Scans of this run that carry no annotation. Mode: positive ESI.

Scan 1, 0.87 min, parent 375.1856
strong (>30%): 199.0708 375.1856
medium (5-30%): 129.1020 136.0380 138.0915 147.0770 153.0679 157.0611 178.9850 181.0565 183.0842 196.1392 197.0969 208.0531 208.1017 209.0576 216.0959 373.1768

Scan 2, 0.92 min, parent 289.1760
strong (>30%): 101.0608 289.1760
medium (5-30%): 115.9576 123.0430 138.9870 143.1185 144.0709 146.0496 173.1276 189.1197 189.1623 196.0754 198.0874 204.9952 214.0827 215.0928 220.9835 260.0954

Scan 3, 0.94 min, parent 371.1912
strong (>30%): 146.0881 242.1115 371.1928
medium (5-30%): 130.0501 157.0958 162.0892 180.1070 181.0602 182.0948 199.1792 200.1046 210.0820 236.1476 253.1122 260.1686 268.1320 271.1336 369.1533

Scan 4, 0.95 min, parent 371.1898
strong (>30%): 371.1899
medium (5-30%): 129.1005 136.0775 146.0899 147.0725 152.0685 168.0685 182.0805 183.1496 188.0701 194.0961 200.1007 207.1109 227.1162 240.0995 244.1064 264.0738 353.1804

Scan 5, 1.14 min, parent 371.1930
strong (>30%): 371.1933
medium (5-30%): 130.0564 146.0909 156.0789 157.9901 175.1261 184.1301 199.1069 252.1153 255.0115 256.1133 260.1669 262.1157 272.0733 283.0508 326.1925 329.0420 353.1818

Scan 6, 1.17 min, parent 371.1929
strong (>30%): 371.1934
medium (5-30%): 135.0234 135.1158 140.0986 148.0719 154.0869 156.0547 157.1318 161.0908 180.0050 187.1199 213.0161 213.1428 242.1089 262.0041 277.1261 285.1393 353.1885

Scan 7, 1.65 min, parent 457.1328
strong (>30%): 457.1306
medium (5-30%): 120.0851 151.1208 153.0451 175.0343 185.0945 214.9899 223.0652 231.0981 232.0237 243.1356 245.1079 266.0514 278.9925 286.0656 312.1030 316.1404 370.2100

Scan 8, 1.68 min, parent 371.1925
strong (>30%): 371.1922
medium (5-30%): 104.8995 110.0697 123.0480 129.1031 136.0714 143.0861 146.0257 161.0885 171.0936 187.1101 223.9505 268.0688 271.1385 272.1393 281.1249 286.0019 327.1723

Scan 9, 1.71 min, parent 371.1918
strong (>30%): 371.1925
medium (5-30%): 120.0843 129.0997 155.0149 164.0614 167.0358 177.0783 187.1076 187.9531 188.1166 197.1191 199.1875 200.1546 272.1331 272.2178 282.0320 283.0411 290.1785

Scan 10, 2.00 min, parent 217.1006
strong (>30%): 144.0809
medium (5-30%): 91.0549 92.8980 103.0510 111.9714 122.0579 130.0664 131.0686 133.9240 143.0724 155.0664 173.0805 176.9293 184.9377 186.9411 195.0969 205.0522 215.0773

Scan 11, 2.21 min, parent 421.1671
strong (>30%): 421.1697
medium (5-30%): 120.0847 152.0728 173.1291 195.0776 201.0003 203.8470 209.1139 246.0546 254.0457 289.1263 289.1635 304.0887 337.1771 339.1919 355.1881 357.2081 366.1415

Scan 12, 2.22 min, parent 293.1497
strong (>30%): 119.0472 147.0428
medium (5-30%): 112.0976 115.9605 133.1066 141.1004 146.0568 147.1153 148.0426 159.0027 163.0496 176.0789 193.9270 195.0247 216.0695 227.0995 243.8861 293.1502

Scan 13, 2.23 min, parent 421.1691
strong (>30%): 357.2018 361.1469 421.1679
medium (5-30%): 123.0613 129.1074 161.0707 204.0258 213.1119 224.1066 241.0647 257.0631 288.2144 336.0307 337.1790 359.9591 368.8228 375.2185 403.1521

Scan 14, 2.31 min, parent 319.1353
strong (>30%): 159.1111 261.1287 319.1359
medium (5-30%): 98.9972 107.0745 114.0919 128.1018 136.0752 137.0658 138.0917 164.9859 173.1266 185.0725 211.0910 236.1288 262.1325 274.1195 306.1020

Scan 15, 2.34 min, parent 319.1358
strong (>30%): 261.1292 319.1356
medium (5-30%): 110.0661 146.0977 152.0750 159.1137 173.1270 217.0462 249.8717 276.1208
weak (<5%): 129.1032 145.0141 160.1099 222.0709 227.0892 232.1384 262.1264 301.1167

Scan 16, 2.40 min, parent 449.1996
strong (>30%): 449.2003
medium (5-30%): 129.1052 136.0755 138.9833 147.0892 159.0788 159.0976 179.0543 189.0856 191.0450 199.0257 213.0728 225.1178 230.1109 230.1622 291.0967 336.1599 359.2618

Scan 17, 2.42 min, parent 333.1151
strong (>30%): 275.1093 333.1146
medium (5-30%): 129.0989 133.0152 145.0147 146.0581 157.1326 159.0929 173.1268 181.0989 204.0116 219.0954 221.0672 233.0654 247.0801 276.1124 287.1002 331.2064

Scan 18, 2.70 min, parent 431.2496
strong (>30%): 150.0667 171.1126 174.0908 185.0903 200.1368 201.1213 229.1210
medium (5-30%): 123.0542 136.0773 141.1032 143.1189 156.0998 168.0619 175.0977 179.0297 215.1508 216.1417 394.0431

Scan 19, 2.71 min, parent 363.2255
strong (>30%): 363.2264
medium (5-30%): 120.0793 121.0629 130.0866 136.0754 146.0593 149.0570 150.1135 157.1330 163.0354 181.0311 221.0972 226.0827 243.1195 248.1048 279.1690 319.1584 326.1532

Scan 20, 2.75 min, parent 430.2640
strong (>30%): 143.1183 171.1122 174.0909 203.1384 228.1391
medium (5-30%): 115.0480 130.0456 144.1188 157.0985 172.1184 173.0886 181.0982 185.1635 187.1469 192.1224 213.1204 242.1428 270.1865

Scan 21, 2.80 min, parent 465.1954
strong (>30%): 136.0749 465.1934
medium (5-30%): 120.0782 129.1003 183.1170 184.0229 197.0988 201.1178 249.1590 259.1028 269.1571 271.1157 305.1720 385.1485 405.1735 447.1960 462.2552 463.2236

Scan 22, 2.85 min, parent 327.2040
strong (>30%): 133.0876 177.1112
medium (5-30%): 89.0625 96.0884 120.0795 136.0756 142.0855 161.1137 162.1404 165.0183 185.1655 191.0625 207.0591 225.0772 229.1541 239.1578 250.0811 283.1293

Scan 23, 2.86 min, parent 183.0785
strong (>30%): 97.9685 98.9771 100.9908 139.0527 145.0171 163.0292
medium (5-30%): 101.9955 115.0078 119.0021 124.9889 126.0441 141.9598 143.0007 148.0566 161.0134 161.0632 181.0402 183.0780

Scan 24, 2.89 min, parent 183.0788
strong (>30%): 100.9917 139.0515 145.0175 161.0663 163.0281
medium (5-30%): 97.9689 100.9303 113.0390 119.0026 126.0422 138.0881 141.9579 143.9632 146.0178 149.0119 162.0646 167.0239 181.0423

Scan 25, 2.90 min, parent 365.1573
strong (>30%): 305.1577 363.1638
medium (5-30%): 306.1612
weak (<5%): 163.0816 182.0816

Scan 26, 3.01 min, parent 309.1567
strong (>30%): 193.0969 209.1291 211.1085
medium (5-30%): 109.0762 110.0691 112.0415 120.0838 137.0715 147.0898 149.0723 156.0773 165.1019 168.1097 181.1066 194.0962 210.1304 239.0886 293.1480

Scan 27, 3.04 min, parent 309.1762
strong (>30%): 209.1298
medium (5-30%): 101.0607 109.0772 110.0716 112.0420 112.0822 136.0795 139.0421 147.0448 147.0912 191.1157 193.0993 210.1308 211.1091 212.1134 251.0944 252.0886 262.1184

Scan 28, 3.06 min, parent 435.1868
strong (>30%): 361.1476 435.1868
medium (5-30%): 110.0714 120.0813 129.1017 133.0361 136.0781 157.1000 159.1141 173.0450 173.1275 186.1247 197.0800 215.1420 229.1232 296.1328 321.1179 417.1769

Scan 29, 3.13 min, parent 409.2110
strong (>30%): 120.0812 136.0754 146.0601 147.1115 148.0620 197.1676
medium (5-30%): 110.0716 129.1035 175.1147 181.0612 201.1215 202.0773 209.0634 244.1111 291.1330 295.1252 317.1501 364.2227

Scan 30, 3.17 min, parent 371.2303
strong (>30%): 133.0869 177.1136
medium (5-30%): 120.0792 129.0640 129.1041 132.1033 134.0893 136.0858 147.0964 178.1182 185.1358 189.1172 197.1307 212.1070 221.1392 239.1530 283.1801 327.1956

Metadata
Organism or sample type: Homo sapiens
Instrument: maXis
Study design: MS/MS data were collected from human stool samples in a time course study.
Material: stool
Method: maXis instrument, MS/MS
Dataset: Human Stool Study from Human Stool
Tags: Human, Time Course, Stool
